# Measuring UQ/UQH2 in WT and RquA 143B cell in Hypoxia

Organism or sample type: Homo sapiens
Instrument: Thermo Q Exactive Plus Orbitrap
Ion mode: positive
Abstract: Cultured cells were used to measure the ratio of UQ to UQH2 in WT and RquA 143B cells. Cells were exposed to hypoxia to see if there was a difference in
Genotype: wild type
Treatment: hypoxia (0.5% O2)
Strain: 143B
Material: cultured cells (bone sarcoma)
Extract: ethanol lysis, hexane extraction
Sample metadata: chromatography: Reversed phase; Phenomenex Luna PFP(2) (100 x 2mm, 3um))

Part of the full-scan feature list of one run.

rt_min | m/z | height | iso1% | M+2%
0.10 | 663.453 | 4.8e5 | 41 | 11
0.10 | 647.458 | 2.1e5 | 49 | -
0.17 | 791.556 | 2.0e5 | - | -
0.17 | 704.553 | 2.5e5 | - | -
0.18 | 632.634 | 7.0e5 | 45 | -
0.18 | 603.533 | 3.0e5 | 28 | -
0.18 | 601.518 | 2.5e5 | - | -
0.19 | 776.656 | 3.1e5 | - | -
0.21 | 614.622 | 2.1e5 | 45 | 16
0.21 | 612.608 | 2.1e5 | - | -
0.21 | 704.563 | 2.7e5 | - | -
0.22 | 791.556 | 1.9e5 | - | -
0.24 | 647.458 | 2.0e5 | 42 | -
0.24 | 663.454 | 6.2e5 | 49 | 12
0.34 | 791.573 | 1.6e5 | - | -
0.35 | 664.455 | 1.9e5 | - | -
0.36 | 701.410 | 2.2e5 | - | -
0.38 | 647.458 | 1.8e5 | 44 | -
0.44 | 801.644 | 2.1e5 | - | -
0.45 | 630.621 | 6.3e5 | 42 | -
0.45 | 632.636 | 5.9e5 | 47 | 14
0.45 | 603.534 | 2.5e5 | - | -
0.45 | 601.520 | 2.0e5 | 41 | -
0.47 | 760.585 | 1.2e7 | - | -
0.47 | 734.570 | 5.7e6 | - | -
0.47 | 811.599 | 2.4e6 | - | -
0.47 | 736.576 | 6.6e5 | 20 | -
0.47 | 731.606 | 3.6e5 | - | -
0.47 | 753.559 | 2.6e5 | - | -
0.47 | 807.599 | 2.1e5 | - | -
0.47 | 614.623 | 1.5e6 | 44 | 16
0.47 | 612.608 | 1.3e6 | 48 | -
0.47 | 837.618 | 4.5e5 | - | -
0.47 | 730.567 | 3.1e5 | - | -
0.47 | 610.594 | 3.1e5 | - | -
0.47 | 838.638 | 3.0e5 | 38 | -
0.47 | 840.659 | 1.6e5 | - | -
0.47 | 776.634 | 5.1e5 | 20 | -
0.47 | 704.548 | 4.1e5 | - | -
0.47 | 801.638 | 3.2e5 | - | -
0.47 | 764.616 | 2.0e5 | - | -
0.48 | 791.620 | 1.6e5 | - | -
0.48 | 991.677 | 1.7e5 | 49 | 37
0.49 | 943.653 | 2.2e5 | 51 | 29
0.53 | 663.453 | 6.7e5 | 46 | 10
0.53 | 647.458 | 1.8e5 | 47 | -
0.53 | 627.534 | 2.9e5 | 44 | -
0.63 | 838.631 | 1.8e5 | - | -
0.64 | 612.609 | 2.4e5 | 39 | -
0.64 | 614.622 | 2.4e5 | 47 | -
0.65 | 704.550 | 2.7e5 | - | -
0.66 | 790.633 | 5.1e5 | - | -
0.68 | 838.641 | 2.1e5 | - | -
0.69 | 761.588 | 5.9e6 | - | -
0.69 | 735.573 | 2.6e6 | - | -
0.70 | 792.554 | 2.4e6 | 50 | -
0.70 | 801.639 | 2.0e5 | - | -
0.72 | 781.571 | 2.0e5 | - | -
0.73 | 806.570 | 3.9e5 | 63 | -
0.73 | 808.581 | 9.5e5 | 49 | -
0.73 | 766.571 | 5.3e5 | 51 | -
0.73 | 790.563 | 4.6e5 | 47 | -
0.73 | 714.541 | 3.8e5 | 44 | -
0.73 | 837.675 | 2.8e5 | - | -
0.73 | 782.567 | 3.7e6 | 48 | -
0.73 | 756.551 | 1.5e6 | 44 | -
0.73 | 742.572 | 1.1e6 | 45 | -
0.73 | 832.582 | 8.7e5 | 51 | -
0.73 | 818.599 | 3.0e5 | 55 | -
0.73 | 856.586 | 2.5e5 | 57 | 82
0.73 | 909.543 | 2.1e5 | 67 | 33
0.73 | 817.578 | 1.8e5 | - | -
0.74 | 740.557 | 5.4e5 | 45 | -
0.74 | 900.569 | 2.3e5 | - | -
0.75 | 814.539 | 4.9e5 | - | -
0.75 | 878.577 | 3.4e5 | - | -
0.75 | 919.542 | 2.0e5 | - | -
0.75 | 864.602 | 1.8e5 | 52 | -
0.75 | 850.553 | 1.1e6 | 49 | -
0.75 | 624.848 | 6.1e5 | 9 | 34
0.75 | 876.565 | 2.7e5 | 50 | -
0.75 | 986.525 | 2.0e5 | - | -
0.75 | 702.865 | 2.6e6 | 11 | 5
0.75 | 918.541 | 4.1e5 | - | -
0.75 | 964.786 | 2.7e5 | 18 | 42
0.75 | 904.544 | 2.0e5 | - | -
0.76 | 634.877 | 3.3e6 | 11 | 4
0.76 | 838.836 | 1.6e6 | 14 | 5
0.76 | 974.815 | 1.1e6 | 17 | 7
0.76 | 692.835 | 5.0e5 | 13 | 35
0.76 | 760.801 | 3.9e5 | - | -
0.76 | 828.809 | 3.5e5 | 14 | 35
0.76 | 896.798 | 3.2e5 | 18 | 41
0.76 | 712.819 | 2.1e5 | 15 | -
0.76 | 940.824 | 1.8e5 | 22 | -
0.76 | 872.831 | 1.6e5 | 17 | -
0.76 | 770.851 | 1.9e6 | 13 | 5
0.76 | 906.827 | 1.4e6 | 16 | 6
0.76 | 852.564 | 2.2e5 | - | -
0.76 | 879.582 | 1.7e5 | 26 | -
0.76 | 644.832 | 2.6e5 | 13 | 19
0.76 | 815.541 | 2.5e5 | - | -
0.76 | 892.525 | 1.9e5 | 47 | -
0.78 | 786.818 | 2.6e5 | - | -
0.78 | 854.811 | 2.3e5 | - | -
0.78 | 650.851 | 5.1e5 | 13 | 10
0.78 | 718.838 | 3.9e5 | 14 | 11
0.78 | 922.802 | 1.8e5 | 15 | -
0.78 | 666.826 | 1.9e5 | 13 | 19
0.79 | 825.537 | 2.2e5 | - | -
0.80 | 866.521 | 2.4e5 | 49 | -
0.80 | 772.524 | 5.8e5 | 46 | -
0.80 | 824.536 | 4.9e5 | - | -
0.80 | 798.534 | 2.0e6 | 47 | -
0.80 | 758.556 | 8.6e5 | 44 | -
0.80 | 826.567 | 5.9e5 | 44 | 22
0.80 | 848.552 | 4.6e5 | 51 | -
0.81 | 830.506 | 2.2e5 | 50 | -
0.81 | 896.654 | 2.5e5 | 58 | -
0.82 | 630.621 | 3.5e5 | 47 | -
0.82 | 632.635 | 3.5e5 | 40 | -
0.83 | 806.582 | 2.4e5 | - | -
0.83 | 800.641 | 2.2e5 | - | -
0.84 | 884.595 | 4.1e5 | 53 | -
0.85 | 840.562 | 8.3e5 | 48 | 13
0.85 | 724.524 | 1.6e5 | - | -
0.86 | 767.557 | 1.6e5 | - | -
0.86 | 704.554 | 1.9e5 | - | -
0.87 | 796.543 | 9.3e5 | 48 | -
0.87 | 773.491 | 2.0e5 | - | -
0.87 | 632.637 | 1.9e5 | - | -
0.87 | 630.622 | 1.7e5 | 53 | -
0.87 | 792.554 | 2.3e6 | 52 | -
0.87 | 768.561 | 2.1e6 | - | -
0.87 | 692.560 | 1.2e6 | - | -
0.87 | 751.526 | 5.0e5 | - | -
0.88 | 704.550 | 2.0e5 | - | -
0.88 | 678.509 | 2.1e5 | - | -
0.89 | 752.518 | 1.9e6 | 42 | -
0.89 | 754.537 | 2.7e5 | - | -
0.89 | 797.622 | 3.2e5 | - | -
0.90 | 798.627 | 3.8e5 | - | -
0.90 | 731.602 | 2.0e5 | - | -
0.90 | 750.527 | 4.9e5 | - | -
0.90 | 705.595 | 2.6e5 | - | -
0.90 | 801.644 | 1.9e5 | - | -
0.91 | 766.559 | 1.8e5 | - | -
0.91 | 693.562 | 5.2e5 | - | -
0.91 | 708.489 | 2.8e6 | 41 | 10
0.91 | 704.559 | 2.0e5 | - | -
0.91 | 790.638 | 4.4e5 | - | -
0.92 | 612.609 | 3.2e5 | 46 | -
0.92 | 719.575 | 8.1e5 | - | -
0.92 | 614.623 | 3.6e5 | 47 | -
0.93 | 664.463 | 4.2e6 | 38 | 9
0.94 | 860.490 | 1.8e5 | - | -
0.94 | 736.576 | 8.1e5 | - | -
0.94 | 718.571 | 1.8e6 | - | -
0.94 | 745.594 | 9.3e5 | - | -
0.94 | 801.643 | 2.2e5 | - | -
0.94 | 738.543 | 2.2e5 | 46 | -
0.94 | 704.551 | 2.0e5 | - | -
0.94 | 812.612 | 1.0e6 | - | -
0.94 | 799.663 | 2.2e5 | - | -
0.95 | 835.607 | 4.0e5 | - | -
0.95 | 744.591 | 2.0e6 | - | -
0.95 | 733.555 | 2.9e5 | - | -
0.95 | 730.563 | 2.4e5 | - | -
0.95 | 776.642 | 3.4e5 | 19 | -
0.96 | 620.437 | 5.0e6 | 37 | 8
0.96 | 704.556 | 2.0e5 | - | -
0.96 | 790.644 | 4.5e5 | - | -
0.98 | 663.453 | 6.0e5 | - | -
0.98 | 647.458 | 1.8e5 | 54 | -
1.00 | 704.555 | 1.8e5 | - | -
1.00 | 750.545 | 3.0e5 | - | -
1.01 | 799.655 | 1.9e5 | - | -
1.03 | 750.523 | 3.1e5 | - | -
1.04 | 678.502 | 2.3e5 | - | -
1.05 | 799.654 | 1.9e5 | - | -
1.06 | 634.455 | 1.6e5 | 41 | -
1.07 | 799.640 | 2.0e5 | - | -
1.11 | 630.620 | 2.6e5 | 40 | -
1.11 | 632.637 | 2.6e5 | 43 | 13
1.11 | 734.570 | 7.0e6 | 46 | -
1.11 | 720.591 | 5.1e6 | 43 | 11
1.11 | 798.635 | 4.4e5 | - | -
1.11 | 801.642 | 2.4e5 | 81 | -
1.11 | 750.541 | 2.7e5 | - | -
1.11 | 799.652 | 2.4e5 | - | -
1.11 | 704.562 | 2.0e5 | - | -
1.11 | 790.621 | 3.9e5 | - | -
1.13 | 663.452 | 5.2e5 | 57 | 18
1.13 | 647.458 | 2.4e5 | 47 | -
1.18 | 630.622 | 2.3e5 | 44 | -
1.18 | 625.395 | 1.7e5 | - | -
1.20 | 614.485 | 1.7e5 | - | -
1.22 | 799.637 | 2.0e5 | - | -
1.24 | 781.574 | 1.6e5 | - | -
1.24 | 814.638 | 9.9e5 | - | -
1.24 | 627.535 | 4.1e5 | 45 | -
1.24 | 801.644 | 2.3e5 | - | -
1.24 | 791.549 | 1.7e5 | - | -
1.27 | 761.484 | 1.8e5 | - | -
1.29 | 632.636 | 2.9e5 | 40 | -
1.29 | 630.621 | 2.7e5 | 48 | -
1.33 | 790.624 | 3.8e5 | - | -
1.37 | 769.559 | 2.6e6 | - | -
1.40 | 614.623 | 4.6e5 | 42 | 15
1.40 | 612.608 | 4.1e5 | 47 | -
1.40 | 776.561 | 7.4e5 | - | -
1.41 | 790.625 | 3.6e5 | - | -
1.41 | 790.537 | 1.8e5 | - | -
1.41 | 760.585 | 2.3e7 | 47 | -
1.41 | 768.555 | 5.2e6 | - | -
1.42 | 750.632 | 2.2e5 | - | -
1.43 | 790.650 | 3.6e5 | - | -
1.46 | 647.459 | 1.9e5 | 47 | -
1.47 | 663.453 | 5.4e5 | 49 | 14
1.51 | 790.647 | 3.3e5 | - | -
1.55 | 790.622 | 3.4e5 | - | -
1.55 | 790.647 | 3.2e5 | - | -
1.57 | 663.452 | 2.5e5 | - | -
1.58 | 632.636 | 3.1e5 | 45 | 12
1.58 | 630.621 | 3.0e5 | 46 | -
1.62 | 790.624 | 3.3e5 | - | -
1.64 | 614.623 | 4.6e5 | - | -
1.69 | 733.558 | 1.9e5 | - | -
1.72 | 612.608 | 3.7e5 | 51 | -
1.72 | 615.626 | 2.1e5 | - | -
1.73 | 817.712 | 2.5e5 | - | -
1.73 | 801.647 | 2.1e5 | - | -
1.74 | 777.556 | 7.5e5 | - | -
1.75 | 790.538 | 1.9e5 | - | -
1.78 | 776.544 | 1.4e6 | - | -
1.78 | 801.655 | 1.8e5 | - | -
1.81 | 850.540 | 1.7e5 | 47 | 24
1.85 | 733.564 | 1.9e5 | - | -
1.86 | 790.622 | 3.3e5 | - | -
1.90 | 801.656 | 2.0e5 | - | -
1.91 | 790.643 | 3.0e5 | - | -
1.94 | 663.453 | 5.3e5 | 44 | 10
1.96 | 760.469 | 2.8e5 | 45 | -
1.99 | 630.624 | 2.4e5 | 40 | -
2.07 | 733.570 | 2.0e5 | - | -
2.10 | 663.573 | 1.8e5 | - | -
2.10 | 790.641 | 3.5e5 | - | -
2.13 | 760.362 | 2.0e5 | - | -
2.13 | 801.665 | 1.8e5 | - | -
2.23 | 776.562 | 7.4e5 | - | -
2.24 | 790.618 | 3.0e5 | - | -
2.28 | 790.618 | 3.0e5 | - | -
2.31 | 603.534 | 2.0e5 | - | -
2.31 | 760.470 | 2.8e5 | - | -
2.33 | 790.618 | 3.1e5 | - | -
2.33 | 760.470 | 2.7e5 | - | -
2.39 | 776.535 | 6.5e5 | - | -
2.40 | 663.453 | 4.4e5 | 45 | 10
2.43 | 776.557 | 6.2e5 | - | -
2.44 | 632.636 | 4.1e5 | 41 | -
2.44 | 630.620 | 3.8e5 | 49 | -
2.46 | 612.610 | 3.8e5 | - | -
2.46 | 790.617 | 3.1e5 | - | -
2.47 | 790.639 | 3.3e5 | - | -
2.49 | 799.659 | 1.6e5 | - | -
2.51 | 615.627 | 2.0e5 | - | -
2.52 | 817.707 | 2.4e5 | - | -
2.52 | 760.361 | 2.1e5 | - | -
2.52 | 760.470 | 3.2e5 | - | -
2.53 | 614.623 | 4.6e5 | - | -
2.53 | 743.578 | 2.1e5 | - | -
2.53 | 807.573 | 3.9e5 | - | -
2.54 | 790.617 | 3.8e5 | 23 | -
2.54 | 746.606 | 9.4e6 | 46 | -
2.54 | 782.568 | 2.3e6 | 48 | -
2.54 | 796.617 | 1.1e6 | - | -
2.54 | 808.582 | 9.6e5 | 46 | -
2.54 | 742.573 | 4.4e5 | - | -
2.54 | 806.571 | 7.7e5 | - | -
2.54 | 756.554 | 5.3e5 | 48 | -
2.54 | 760.470 | 3.2e5 | - | -
2.54 | 760.302 | 1.9e5 | 47 | -
2.54 | 797.623 | 4.9e5 | - | -
2.58 | 790.637 | 3.3e5 | - | -
2.58 | 676.545 | 2.3e5 | - | -
2.60 | 663.453 | 5.0e5 | 43 | 12
2.60 | 862.634 | 3.4e5 | - | -
2.62 | 675.543 | 4.5e5 | - | -
2.62 | 760.470 | 2.6e5 | 49 | -
2.68 | 632.635 | 4.8e5 | 46 | 15
2.68 | 631.625 | 2.2e5 | - | -
2.68 | 663.451 | 2.7e5 | - | -
2.71 | 790.638 | 3.3e5 | - | -
2.72 | 790.615 | 3.2e5 | 22 | -
2.74 | 752.559 | 1.9e6 | - | -
2.79 | 790.615 | 3.0e5 | - | -
2.79 | 817.703 | 2.3e5 | - | -
2.85 | 753.562 | 9.5e5 | - | -
2.85 | 701.560 | 5.8e5 | - | -
2.85 | 790.638 | 3.5e5 | - | -
2.85 | 790.616 | 3.1e5 | - | -
2.88 | 702.551 | 4.9e5 | - | -
2.95 | 632.636 | 3.1e5 | 46 | 15
2.97 | 817.705 | 2.2e5 | - | -
2.97 | 614.623 | 4.8e5 | 46 | -
2.97 | 613.618 | 1.9e5 | - | -
3.03 | 632.635 | 3.3e5 | 50 | 18
3.09 | 817.702 | 2.2e5 | - | -
3.09 | 832.585 | 4.5e5 | 54 | -
3.10 | 612.609 | 4.1e5 | - | -
3.15 | 689.559 | 3.5e5 | - | -
3.18 | 690.561 | 1.9e5 | - | -
3.24 | 776.649 | 3.7e5 | - | -
3.25 | 760.470 | 2.1e5 | - | -
3.31 | 663.453 | 4.7e5 | 50 | 12
3.33 | 817.690 | 1.8e5 | - | -
3.41 | 760.470 | 1.7e5 | - | -
3.41 | 776.667 | 3.7e5 | - | -
3.42 | 817.700 | 2.0e5 | - | -
3.50 | 817.693 | 1.9e5 | - | -
3.53 | 817.700 | 2.1e5 | - | -
3.53 | 776.641 | 3.2e5 | - | -
3.56 | 632.636 | 4.6e5 | 39 | 12
3.56 | 630.623 | 4.4e5 | - | -
3.58 | 605.545 | 1.6e5 | - | -
3.61 | 817.688 | 1.8e5 | - | -
3.62 | 817.703 | 1.8e5 | - | -
3.63 | 817.694 | 1.9e5 | - | -
3.64 | 776.640 | 3.3e5 | - | -
3.67 | 776.640 | 3.3e5 | - | -
3.68 | 817.704 | 1.9e5 | - | -
3.71 | 817.692 | 2.0e5 | - | -
3.72 | 663.453 | 3.0e5 | 48 | -
3.75 | 700.573 | 1.0e6 | 49 | -
3.75 | 682.563 | 4.0e5 | 47 | -
3.78 | 726.561 | 2.0e5 | - | -
3.82 | 782.569 | 2.5e6 | 46 | -
3.82 | 808.584 | 1.5e6 | 50 | -
3.82 | 728.526 | 4.7e5 | - | -
3.82 | 725.556 | 4.0e5 | - | -
3.82 | 729.534 | 1.9e5 | - | -
3.83 | 742.573 | 2.9e5 | - | -
3.84 | 802.648 | 1.8e5 | - | -
3.85 | 817.674 | 2.7e5 | - | -
3.88 | 703.575 | 9.0e6 | 45 | -
3.90 | 728.556 | 2.5e5 | - | -
3.93 | 706.537 | 6.0e6 | - | -
3.93 | 708.545 | 6.6e5 | - | -
3.93 | 750.636 | 3.9e5 | - | -
3.93 | 791.614 | 2.2e5 | - | -
3.94 | 786.600 | 1.3e7 | 48 | -
3.94 | 762.597 | 4.8e6 | - | -
3.94 | 748.619 | 4.4e6 | 40 | -
3.94 | 775.639 | 3.2e6 | - | -
3.94 | 707.541 | 2.7e6 | - | -
3.94 | 813.688 | 2.1e6 | - | -
3.94 | 770.600 | 1.9e6 | 50 | -
3.94 | 773.625 | 1.5e6 | - | -
3.94 | 718.574 | 1.3e6 | - | -
3.94 | 812.617 | 8.9e5 | - | -
3.94 | 838.632 | 5.5e5 | - | -
3.94 | 722.598 | 4.4e5 | 15 | -
3.94 | 817.659 | 3.8e5 | - | -
3.94 | 840.656 | 2.1e5 | - | -
3.94 | 802.639 | 2.4e5 | - | -
3.96 | 774.635 | 6.8e6 | - | -
3.96 | 790.627 | 1.1e6 | - | -
3.96 | 776.656 | 7.9e5 | - | -
3.96 | 818.592 | 1.7e5 | - | -
3.96 | 732.555 | 4.7e6 | 45 | -
3.96 | 772.620 | 3.3e6 | - | -
3.96 | 815.705 | 1.8e6 | - | -
3.96 | 836.617 | 1.7e6 | - | -
3.96 | 814.652 | 1.5e6 | - | -
3.96 | 754.572 | 1.2e6 | - | -
3.96 | 825.651 | 2.3e5 | - | -
3.96 | 767.573 | 1.8e5 | - | -
3.96 | 816.690 | 9.1e5 | - | -
3.96 | 862.633 | 5.2e5 | - | -
3.96 | 826.664 | 1.8e5 | - | -
3.96 | 702.589 | 9.4e5 | - | -
3.96 | 800.647 | 6.1e5 | - | -
3.96 | 798.633 | 5.8e5 | - | -
3.96 | 719.577 | 5.7e5 | - | -
3.96 | 842.665 | 4.0e5 | 54 | -
3.97 | 779.576 | 8.2e5 | - | -
3.97 | 824.646 | 4.7e5 | - | -
3.97 | 764.609 | 3.7e5 | - | -
3.97 | 817.669 | 3.5e5 | - | -
3.97 | 839.636 | 2.2e5 | - | -
3.97 | 850.664 | 2.3e5 | - | -
3.98 | 755.577 | 5.3e5 | - | -
3.98 | 820.619 | 1.6e6 | 57 | -
3.98 | 778.573 | 1.6e6 | - | -
3.98 | 801.666 | 3.7e5 | - | -
3.98 | 766.572 | 3.3e5 | - | -
3.98 | 799.644 | 2.7e5 | - | -
3.99 | 788.613 | 8.3e6 | 44 | -
3.99 | 763.602 | 1.6e6 | - | -
3.99 | 758.572 | 1.4e6 | 46 | -
